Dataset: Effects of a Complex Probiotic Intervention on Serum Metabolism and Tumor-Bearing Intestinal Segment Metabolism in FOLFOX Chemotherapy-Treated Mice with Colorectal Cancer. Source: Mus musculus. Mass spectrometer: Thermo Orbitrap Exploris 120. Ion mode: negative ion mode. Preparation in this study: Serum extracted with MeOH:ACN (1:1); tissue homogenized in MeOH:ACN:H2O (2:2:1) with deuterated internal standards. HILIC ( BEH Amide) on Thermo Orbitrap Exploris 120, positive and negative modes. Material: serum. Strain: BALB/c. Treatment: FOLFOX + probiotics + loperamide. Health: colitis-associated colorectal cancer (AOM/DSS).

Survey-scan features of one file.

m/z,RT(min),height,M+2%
692.002,1.29,1.4e5,-
930.005,1.29,1.2e5,-
799.340,1.29,1.1e5,-
1050.015,1.30,6.9e5,-
1015.345,1.30,4.8e5,-
292.070,1.30,2.2e5,-
587.327,1.30,1.2e5,-
943.510,1.31,7.4e5,-
837.004,1.31,5.9e5,-
904.256,1.31,2.3e5,-
1158.018,1.31,1.8e5,-
659.054,1.31,1.3e5,-
804.666,1.31,1.3e5,-
731.331,1.31,1.3e5,-
906.753,1.31,1.0e5,-
121.944,1.31,9.3e4,-
945.007,1.32,9.4e5,-
839.001,1.32,5.2e5,-
1063.762,1.32,1.5e5,-
920.503,1.32,1.1e5,-
818.339,1.32,1.0e5,-
1062.767,1.32,9.8e4,-
944.675,1.34,2.2e5,-
948.502,1.34,1.6e5,-
980.676,1.35,5.3e5,-
1078.514,1.35,3.1e5,-
927.007,1.35,2.4e5,-
945.340,1.35,2.3e5,-
1015.678,1.35,1.5e5,-
675.665,1.35,1.2e5,-
240.035,1.35,1.1e5,-
589.324,1.35,1.0e5,-
1053.010,1.36,3.5e5,-
1171.269,1.36,1.9e5,-
840.997,1.36,1.8e5,-
837.259,1.36,1.2e5,-
586.661,1.36,1.2e5,-
607.658,1.36,1.1e5,-
839.255,1.36,1.0e5,-
942.511,1.37,4.3e5,-
623.995,1.37,1.4e5,-
1010.011,1.37,1.2e5,-
784.002,1.38,2.7e5,-
1105.516,1.38,2.4e5,-
1010.760,1.38,2.1e5,-
659.995,1.38,1.9e5,-
1037.008,1.38,1.5e5,-
1053.509,1.38,1.2e5,-
1018.338,1.38,1.2e5,-
1090.268,1.38,1.1e5,-
889.008,1.38,1.1e5,-
942.261,1.38,1.0e5,-
1118.765,1.38,1.0e5,-
1133.014,1.38,1.0e5,-
1093.268,1.38,9.3e4,-
811.546,1.38,7.3e4,-
1013.347,1.39,2.5e5,-
1103.517,1.39,1.8e5,-
1131.516,1.39,1.2e5,-
125.946,1.40,2.1e5,-
1080.011,1.40,2.1e5,-
1012.683,1.40,1.7e5,-
1031.017,1.40,1.7e5,-
1145.267,1.40,1.6e5,-
920.004,1.40,1.5e5,-
979.012,1.40,1.4e5,-
1078.763,1.40,1.2e5,-
1012.509,1.40,1.1e5,-
961.678,1.40,1.0e5,-
947.338,1.40,9.5e4,-
728.003,1.40,9.4e4,-
943.759,1.41,2.6e5,-
785.500,1.41,1.9e5,-
1160.016,1.41,1.8e5,-
1185.019,1.41,1.4e5,-
782.005,1.41,1.3e5,-
908.673,1.41,9.9e4,-
943.011,1.42,6.6e5,-
892.005,1.42,1.9e5,-
925.011,1.42,1.8e5,-
1064.266,1.42,1.7e5,-
902.759,1.42,1.5e5,-
809.535,1.42,1.4e5,-
657.332,1.42,1.1e5,-
624.660,1.42,9.9e4,-
930.759,1.44,3.1e5,-
918.007,1.44,3.0e5,-
867.611,1.44,2.5e5,-
929.759,1.44,2.2e5,-
1019.339,1.44,1.9e5,-
732.496,1.44,1.6e5,-
1054.341,1.44,1.5e5,-
1013.758,1.44,1.5e5,-
1079.261,1.44,1.3e5,-
865.596,1.44,1.3e5,-
260.043,1.44,1.2e5,-
928.761,1.44,1.2e5,-
1160.515,1.44,1.1e5,-
1169.272,1.44,9.3e4,-
229.048,1.45,1.6e6,35
